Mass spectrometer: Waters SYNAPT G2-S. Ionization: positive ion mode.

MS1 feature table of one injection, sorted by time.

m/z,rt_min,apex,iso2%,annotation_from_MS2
471.2855,8.37,3.9e4,-,
485.9612,8.37,3.8e4,-,
564.0090,8.37,3.6e4,-,
500.6352,8.37,3.2e4,-,
578.6835,8.37,2.4e4,-,
714.9689,8.37,1.7e4,-,
593.6918,8.37,1.5e4,-,
834.5199,8.37,1.4e4,-,
706.4549,8.37,1.1e4,-,
656.7317,8.37,8.2e3,-,
594.0260,8.37,6.9e3,-,
671.7414,8.37,6.5e3,-,
591.7055,8.37,4.9e3,-,
771.4678,8.37,4.2e3,-,
651.4071,8.43,1.6e5,-,
629.3943,8.43,1.5e5,-,
534.3345,8.43,1.2e5,-,
512.3218,8.43,1.1e5,-,
673.4205,8.43,1.0e5,-,
519.9827,8.43,5.2e4,-,
534.6581,8.43,5.0e4,-,
768.4803,8.43,4.4e4,-,
648.9291,8.43,3.9e4,-,
790.4935,8.43,3.2e4,-,
549.6679,8.43,2.9e4,-,
640.4127,8.43,2.6e4,-,
612.7057,8.43,2.3e4,-,
681.4091,8.43,2.1e4,-,
812.5068,8.43,1.9e4,-,
627.3823,8.43,1.9e4,-,
642.0559,8.43,1.1e4,-,
757.4869,8.43,1.0e4,-,
533.3393,8.43,8.5e3,-,
683.4164,8.43,6.8e3,-,
727.4415,8.43,5.9e3,-,
633.3827,8.43,5.4e3,-,
607.3812,8.51,1.7e5,-,
724.4543,8.51,9.4e4,-,
746.4672,8.51,5.3e4,-,
490.6327,8.51,5.0e4,-,
568.6810,8.51,4.2e4,-,
583.3562,8.51,3.3e4,-,
721.9759,8.51,3.1e4,-,
505.6426,8.51,3.0e4,-,
598.0313,8.51,2.3e4,-,
646.7288,8.51,1.5e4,-,
567.0282,8.51,1.4e4,-,
754.4607,8.51,1.3e4,-,
661.7377,8.51,1.0e4,-,
638.3820,8.51,9.1e3,-,
584.3587,8.51,8.3e3,-,
829.5103,8.51,6.4e3,-,
676.0772,8.51,5.9e3,-,
691.0899,8.51,4.9e3,-,
544.3375,8.57,1.8e5,-,
563.3555,8.57,1.6e5,-,
680.4285,8.57,1.6e5,-,
585.3686,8.57,1.6e5,-,
568.3368,8.57,1.5e5,-,
702.4412,8.57,1.1e5,-,
539.3304,8.57,5.6e4,-,
554.0056,8.57,4.6e4,-,
677.9508,8.57,4.4e4,-,
797.5015,8.57,4.3e4,-,
461.2816,8.57,3.2e4,-,
617.3789,8.57,2.9e4,-,
669.4357,8.57,2.8e4,-,
819.5144,8.57,2.6e4,-,
841.5281,8.57,2.1e4,-,
632.0544,8.57,2.1e4,-,
711.4336,8.57,1.4e4,-,
689.4172,8.57,1.2e4,-,
145.1222,8.57,1.0e4,-,
594.3569,8.57,9.0e3,-,
610.3856,8.57,6.7e3,-,
189.1483,8.57,6.0e3,-,
281.1833,8.57,5.6e3,-,
259.1703,8.57,5.3e3,-,
654.4115,8.57,5.2e3,-,
821.5442,8.57,5.1e3,-,
698.4372,8.57,4.6e3,-,
303.1961,8.57,4.4e3,-,
252.1623,8.57,4.1e3,-,
636.4027,8.66,2.0e5,-,
658.4155,8.66,1.4e5,-,
519.3288,8.66,1.1e5,-,
753.4757,8.66,8.8e4,-,
633.9244,8.66,5.3e4,-,
775.4888,8.66,4.9e4,-,
510.3146,8.66,4.8e4,-,
524.6552,8.66,4.6e4,-,
588.0283,8.66,4.2e4,-,
644.3917,8.66,3.3e4,-,
625.4108,8.66,3.1e4,-,
602.7041,8.66,3.0e4,-,
542.3455,8.66,2.2e4,-,
667.4031,8.66,1.4e4,-,
666.0765,8.66,1.3e4,-,
664.4230,8.66,1.2e4,-,
764.4994,8.66,1.0e4,-,
681.0856,8.66,1.0e4,-,
762.4645,8.66,8.7e3,-,
666.7428,8.66,8.2e3,-,
203.1640,8.66,7.3e3,-,
695.7616,8.66,6.4e3,-,
621.3815,8.66,6.3e3,-,
124.9643,8.66,6.0e3,-,
592.3767,8.72,1.7e5,-,
709.4496,8.72,1.3e5,-,
731.4629,8.72,8.8e4,-,
558.6777,8.72,5.2e4,-,
622.3806,8.72,5.1e4,-,
573.3533,8.72,4.6e4,-,
706.9712,8.72,4.2e4,-,
826.5228,8.72,3.4e4,-,
717.4374,8.72,2.4e4,33,
636.7262,8.72,2.4e4,-,
651.7364,8.72,1.8e4,-,
159.1378,8.72,1.2e4,-,
310.2042,8.72,4.7e3,-,
581.3477,8.72,3.6e3,-,
687.4367,8.78,1.5e5,-,
570.3627,8.78,1.4e5,-,
782.4957,8.78,5.5e4,-,
529.3271,8.78,5.3e4,-,
544.0022,8.78,4.6e4,-,
184.0732,8.78,4.5e4,-,
804.5096,8.78,3.7e4,-,
589.8986,8.78,3.6e4,-,
607.7099,8.78,3.1e4,-,
622.0508,8.78,2.7e4,-,
600.3642,8.78,2.4e4,-,
780.0175,8.78,2.1e4,-,
696.4247,8.78,1.3e4,-,
578.8525,8.78,1.3e4,-,
670.7473,8.78,1.1e4,-,
591.3792,8.78,1.1e4,-,
697.4321,8.78,1.0e4,-,
685.7591,8.78,9.2e3,-,
700.4336,8.78,8.4e3,-,
237.1577,8.78,4.6e3,-,
496.3378,8.87,6.6e5,-,LPC 16:0; C24H50NO7P [M+H]+
643.4102,8.87,1.7e5,-,
665.4226,8.87,1.4e5,-,
738.4695,8.87,9.1e4,-,
760.4832,8.87,6.4e4,-,
640.9320,8.87,5.0e4,-,
578.0244,8.87,4.1e4,-,
499.9764,8.87,4.1e4,-,
592.7003,8.87,2.7e4,-,
641.3973,8.87,2.0e4,-,
656.0726,8.87,1.6e4,-,
749.4912,8.87,1.5e4,-,
652.3980,8.87,1.3e4,-,
716.4571,8.93,1.1e5,-,
811.5161,8.93,3.9e4,-,
612.0474,8.93,2.3e4,-,
626.7226,8.93,2.2e4,-,
705.4644,8.93,2.1e4,-,
724.9458,8.93,1.5e4,-,
690.0959,8.93,8.6e3,-,
668.4219,8.93,7.3e3,-,
704.7718,8.93,7.1e3,-,
522.3528,9.02,8.5e5,-,LPC 18:1; C26H52NO7P [M+H]+
672.4305,9.02,1.2e5,-,
599.3841,9.02,9.5e4,-,
694.4432,9.02,9.0e4,-,
577.3708,9.02,9.0e4,-,
767.4900,9.02,5.7e4,-,
789.5044,9.02,4.0e4,-,
534.3312,9.02,3.0e4,-,
597.3717,9.02,2.6e4,-,
680.9187,9.02,1.6e4,-,
660.7438,9.02,1.2e4,-,
675.4194,9.02,1.2e4,-,
729.1206,9.02,4.5e3,-,
650.4170,9.08,1.2e5,-,
745.4774,9.08,6.3e4,-,
840.5377,9.08,2.2e4,-,
658.4061,9.08,2.2e4,-,
631.3929,9.08,2.1e4,-,
646.0691,9.08,1.5e4,-,
556.3599,9.08,1.4e4,-,
695.1008,9.08,8.2e3,-,
709.7762,9.08,7.6e3,-,
701.4505,9.16,7.4e4,-,
723.4632,9.16,6.0e4,-,
819.5267,9.16,1.3e4,-,
636.8916,9.16,1.1e4,-,
680.0895,9.16,9.3e3,-,
635.3985,9.16,7.2e3,-,
771.4821,9.22,9.6e4,-,
728.4598,9.22,7.6e4,-,
684.4323,9.22,7.2e4,-,
679.4370,9.22,7.0e4,-,
606.3910,9.22,6.4e4,-,
774.4963,9.22,3.7e4,-,
815.5086,9.22,2.7e4,-,
687.4277,9.22,1.9e4,-,
650.7408,9.22,1.3e4,-,
